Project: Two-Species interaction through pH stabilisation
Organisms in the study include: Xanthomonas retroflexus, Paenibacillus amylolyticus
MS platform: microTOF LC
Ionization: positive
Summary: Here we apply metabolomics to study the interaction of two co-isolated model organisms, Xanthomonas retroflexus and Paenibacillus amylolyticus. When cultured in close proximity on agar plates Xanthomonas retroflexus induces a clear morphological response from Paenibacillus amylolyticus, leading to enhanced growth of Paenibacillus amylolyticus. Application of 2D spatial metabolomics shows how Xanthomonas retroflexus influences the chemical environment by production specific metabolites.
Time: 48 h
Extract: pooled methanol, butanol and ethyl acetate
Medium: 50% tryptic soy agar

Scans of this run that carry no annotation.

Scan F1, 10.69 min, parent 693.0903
[mz:299.066 ab:587 / mz:402.979 ab:509 / mz:417.034 ab:602 / mz:418.998 ab:490 / mz:419.994 ab:602 / mz:420.992 ab:999]

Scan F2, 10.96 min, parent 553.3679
[mz:550.634 ab:697 / mz:551.377 ab:999]

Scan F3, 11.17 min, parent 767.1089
[mz:147.069 ab:653 / mz:223.067 ab:688 / mz:355.075 ab:692 / mz:402.980 ab:888 / mz:418.994 ab:653 / mz:419.991 ab:577 / mz:420.999 ab:999 / mz:477.008 ab:684 / mz:490.059 ab:568 / mz:491.056 ab:613]

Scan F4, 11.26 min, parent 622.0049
[mz:351.958 ab:198 / mz:393.968 ab:230 / mz:413.976 ab:230 / mz:455.984 ab:201 / mz:475.996 ab:288 / mz:477.988 ab:472 / mz:540.004 ab:999 / mz:558.021 ab:230]

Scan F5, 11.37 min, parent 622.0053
[mz:263.199 ab:158 / mz:313.180 ab:999 / mz:314.184 ab:311 / mz:393.968 ab:228 / mz:477.984 ab:196 / mz:537.302 ab:157 / mz:540.004 ab:563 / mz:553.391 ab:279]

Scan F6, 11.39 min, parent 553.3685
[mz:263.197 ab:63 / mz:312.172 ab:23 / mz:313.182 ab:999 / mz:314.186 ab:159 / mz:315.180 ab:43 / mz:550.628 ab:76 / mz:551.634 ab:45]

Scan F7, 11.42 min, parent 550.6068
[mz:263.199 ab:64 / mz:312.173 ab:29 / mz:313.182 ab:999 / mz:314.184 ab:62]

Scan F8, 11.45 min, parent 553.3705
[mz:263.199 ab:65 / mz:312.175 ab:26 / mz:313.182 ab:999 / mz:314.185 ab:141 / mz:315.181 ab:44 / mz:550.625 ab:102 / mz:551.633 ab:73]

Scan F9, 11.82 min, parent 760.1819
[mz:149.045 ab:185 / mz:223.063 ab:339 / mz:225.044 ab:527 / mz:239.096 ab:234 / mz:281.052 ab:532 / mz:285.009 ab:216 / mz:299.062 ab:994 / mz:300.062 ab:336 / mz:341.017 ab:344 / mz:355.070 ab:999 / mz:356.073 ab:225 / mz:359.030 ab:508 / mz:415.034 ab:271 / mz:429.088 ab:176]
